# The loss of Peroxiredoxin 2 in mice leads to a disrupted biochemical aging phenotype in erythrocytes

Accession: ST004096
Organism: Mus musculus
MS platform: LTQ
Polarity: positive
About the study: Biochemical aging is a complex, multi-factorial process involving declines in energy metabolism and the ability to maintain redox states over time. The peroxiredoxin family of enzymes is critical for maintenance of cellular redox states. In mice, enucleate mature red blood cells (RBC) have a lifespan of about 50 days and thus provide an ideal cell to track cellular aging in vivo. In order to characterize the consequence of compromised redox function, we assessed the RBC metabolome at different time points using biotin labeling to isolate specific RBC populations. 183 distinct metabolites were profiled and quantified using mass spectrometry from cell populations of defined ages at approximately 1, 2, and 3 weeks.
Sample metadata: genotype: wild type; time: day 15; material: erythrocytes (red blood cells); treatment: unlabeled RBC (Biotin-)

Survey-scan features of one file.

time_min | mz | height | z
5.66 | 434.3 | 2.2e4 | -
5.66 | 358.2 | 2.0e4 | -
5.66 | 308.2 | 2.0e4 | -
5.66 | 805.0 | 1.8e4 | -
5.66 | 312.4 | 1.7e4 | -
5.66 | 852.7 | 1.7e4 | -
5.66 | 319.3 | 1.6e4 | -
5.66 | 822.2 | 1.5e4 | -
5.66 | 748.6 | 1.4e4 | -
5.66 | 281.2 | 1.4e4 | -
5.66 | 504.3 | 1.4e4 | -
5.66 | 318.1 | 1.3e4 | -
5.66 | 750.1 | 1.3e4 | -
5.66 | 155.1 | 1.3e4 | -
5.66 | 485.3 | 1.2e4 | -
5.66 | 738.5 | 1.1e4 | -
5.66 | 656.3 | 1.0e4 | -
5.66 | 663.5 | 1.0e4 | -
5.66 | 214.3 | 9.9e3 | -
5.66 | 536.0 | 7.7e3 | -
5.66 | 652.6 | 7.3e3 | -
5.66 | 263.3 | 6.8e3 | -
5.67 | 413.3 | 4.9e4 | -
5.67 | 361.4 | 3.1e4 | -
5.67 | 678.4 | 2.9e4 | -
5.67 | 435.7 | 2.8e4 | -
5.67 | 408.5 | 2.3e4 | -
5.67 | 378.4 | 2.0e4 | -
5.67 | 830.5 | 2.0e4 | -
5.67 | 335.3 | 2.0e4 | -
5.67 | 493.3 | 1.6e4 | -
5.67 | 415.4 | 1.6e4 | -
5.67 | 365.3 | 1.5e4 | -
5.67 | 843.2 | 1.5e4 | -
5.67 | 802.7 | 1.4e4 | -
5.67 | 865.4 | 1.4e4 | -
5.67 | 423.3 | 1.3e4 | -
5.67 | 424.3 | 1.2e4 | -
5.67 | 287.2 | 1.2e4 | -
5.67 | 540.5 | 1.2e4 | -
5.67 | 902.4 | 1.1e4 | -
5.67 | 872.7 | 9.8e3 | -
5.67 | 486.1 | 9.8e3 | -
5.67 | 277.1 | 9.1e3 | -
5.67 | 105.1 | 7.3e3 | -
5.67 | 145.2 | 7.1e3 | -
5.68 | 854.5 | 3.7e4 | 1
5.68 | 282.3 | 3.1e4 | -
5.68 | 866.2 | 2.2e4 | -
5.68 | 502.1 | 2.0e4 | -
5.68 | 862.3 | 1.9e4 | -
5.68 | 771.6 | 1.8e4 | -
5.68 | 773.9 | 1.8e4 | 1
5.68 | 558.4 | 1.7e4 | 1
5.68 | 895.7 | 1.5e4 | -
5.68 | 478.6 | 1.3e4 | -
5.68 | 677.6 | 1.3e4 | -
5.68 | 844.3 | 1.3e4 | -
5.68 | 515.6 | 1.3e4 | -
5.68 | 494.3 | 1.2e4 | -
5.68 | 722.4 | 1.1e4 | -
5.69 | 837.5 | 4.0e4 | -
5.69 | 775.6 | 2.0e4 | -
5.69 | 846.4 | 1.8e4 | 1
5.69 | 342.3 | 1.4e4 | -
5.69 | 373.3 | 1.4e4 | -
5.69 | 864.5 | 1.3e4 | -
5.69 | 514.3 | 1.3e4 | -
5.69 | 743.0 | 1.2e4 | -
5.69 | 500.3 | 8.9e3 | -
5.69 | 798.5 | 4.4e4 | 1
5.69 | 860.5 | 2.4e4 | -
5.69 | 850.5 | 2.3e4 | -
5.69 | 856.5 | 2.1e4 | -
5.69 | 679.6 | 2.0e4 | -
5.69 | 698.1 | 1.8e4 | -
5.69 | 676.4 | 1.4e4 | -
5.69 | 508.4 | 1.4e4 | -
5.70 | 816.5 | 5.5e4 | -
5.70 | 482.2 | 3.6e4 | -
5.70 | 751.3 | 2.0e4 | -
5.70 | 853.3 | 2.0e4 | -
5.70 | 532.3 | 1.5e4 | -
5.70 | 827.4 | 1.3e4 | -
5.70 | 275.3 | 1.1e4 | -
5.70 | 613.6 | 9.3e3 | -
5.70 | 562.3 | 7.5e3 | -
5.71 | 766.4 | 3.4e4 | 1
5.71 | 809.5 | 2.2e4 | -
5.71 | 512.1 | 1.5e4 | -
5.71 | 587.7 | 1.3e4 | -
5.71 | 465.2 | 1.2e4 | -
5.71 | 569.3 | 1.2e4 | -
5.71 | 622.4 | 1.0e4 | -
5.71 | 890.2 | 3.9e4 | -
5.71 | 346.2 | 3.3e4 | -
5.71 | 481.6 | 2.6e4 | -
5.71 | 492.2 | 2.6e4 | -
5.71 | 729.4 | 2.1e4 | -
5.71 | 780.5 | 1.8e4 | -
5.71 | 228.2 | 1.7e4 | -
5.71 | 886.1 | 1.4e4 | -
5.71 | 869.3 | 9.9e3 | 1
5.71 | 555.4 | 6.8e3 | -
5.71 | 467.5 | 6.7e3 | -
5.72 | 815.6 | 3.5e4 | -
5.72 | 801.7 | 2.5e4 | -
5.72 | 858.5 | 1.9e4 | -
5.72 | 859.5 | 1.8e4 | -
5.72 | 721.5 | 1.6e4 | -
5.72 | 628.4 | 1.5e4 | -
5.72 | 340.3 | 1.5e4 | -
5.72 | 861.5 | 1.4e4 | -
5.72 | 751.6 | 1.3e4 | -
5.72 | 863.6 | 1.1e4 | -
5.72 | 633.8 | 9.7e3 | -
5.72 | 617.4 | 9.0e3 | -
5.72 | 637.6 | 6.9e3 | -
5.73 | 310.4 | 3.5e4 | -
5.73 | 406.4 | 2.8e4 | -
5.73 | 409.3 | 2.6e4 | -
5.73 | 802.6 | 2.4e4 | -
5.73 | 848.5 | 2.0e4 | 1
5.73 | 778.7 | 2.0e4 | -
5.73 | 888.4 | 7.4e3 | -
5.73 | 553.5 | 3.1e4 | -
5.73 | 530.4 | 1.7e4 | -
5.73 | 374.2 | 1.4e4 | -
5.73 | 586.3 | 1.4e4 | -
5.73 | 584.4 | 1.2e4 | -
5.73 | 653.0 | 1.0e4 | -
5.73 | 235.2 | 1.0e4 | -
5.73 | 709.4 | 7.0e3 | -
5.73 | 852.3 | 6.8e3 | -
5.74 | 546.3 | 5.5e4 | -
5.74 | 412.1 | 3.4e4 | -
5.74 | 367.4 | 3.3e4 | -
5.74 | 385.3 | 3.2e4 | -
5.74 | 540.4 | 2.5e4 | 1
5.74 | 421.3 | 2.3e4 | -
5.74 | 336.3 | 2.2e4 | -
5.74 | 496.4 | 2.1e4 | -
5.74 | 314.1 | 1.8e4 | -
5.74 | 398.3 | 1.7e4 | -
5.74 | 327.6 | 1.7e4 | -
5.74 | 528.2 | 1.6e4 | -
5.74 | 497.4 | 1.5e4 | -
5.74 | 258.2 | 1.5e4 | -
5.74 | 366.2 | 1.3e4 | -
5.74 | 585.4 | 9.6e3 | -
5.74 | 940.0 | 9.1e3 | -
5.74 | 928.3 | 9.0e3 | -
5.74 | 937.4 | 7.1e3 | -
5.75 | 368.3 | 3.6e4 | -
5.75 | 818.7 | 3.4e4 | -
5.75 | 719.5 | 2.9e4 | -
5.75 | 830.2 | 2.9e4 | -
5.75 | 501.5 | 2.3e4 | -
5.75 | 278.4 | 1.9e4 | -
5.75 | 820.5 | 1.5e4 | -
5.75 | 229.3 | 1.3e4 | -
5.75 | 591.4 | 1.3e4 | -
5.75 | 319.2 | 1.2e4 | -
5.75 | 452.3 | 3.0e4 | -
5.75 | 339.2 | 2.1e4 | -
5.75 | 664.5 | 1.3e4 | -
5.75 | 222.2 | 1.1e4 | -
5.75 | 499.4 | 1.0e4 | -
5.75 | 286.2 | 8.3e3 | -
5.75 | 333.2 | 7.8e3 | -
5.76 | 408.3 | 3.2e4 | -
5.76 | 234.1 | 2.8e4 | -
5.76 | 389.3 | 1.9e4 | -
5.76 | 343.4 | 1.8e4 | -
5.76 | 160.3 | 1.5e4 | -
5.76 | 100.3 | 1.4e4 | -
5.76 | 724.4 | 1.4e4 | -
5.76 | 287.2 | 1.2e4 | -
5.76 | 302.2 | 1.1e4 | -
5.76 | 294.3 | 1.0e4 | -
5.76 | 931.4 | 9.3e3 | -
5.76 | 722.3 | 9.2e3 | -
5.77 | 344.1 | 4.3e4 | -
5.77 | 842.2 | 3.4e4 | 1
5.77 | 364.3 | 2.9e4 | -
5.77 | 320.2 | 2.6e4 | -
5.77 | 337.5 | 1.4e4 | -
5.77 | 321.3 | 1.3e4 | -
5.77 | 743.4 | 1.2e4 | -
5.77 | 566.4 | 1.1e4 | -
5.77 | 556.3 | 1.1e4 | -
5.77 | 293.3 | 8.7e3 | -
5.77 | 807.5 | 3.2e4 | -
5.77 | 445.4 | 2.4e4 | -
5.77 | 825.1 | 2.3e4 | -
5.77 | 423.2 | 2.0e4 | -
5.77 | 365.3 | 1.5e4 | -
5.77 | 157.2 | 1.5e4 | -
5.77 | 567.9 | 1.2e4 | -
5.77 | 134.2 | 7.9e3 | -
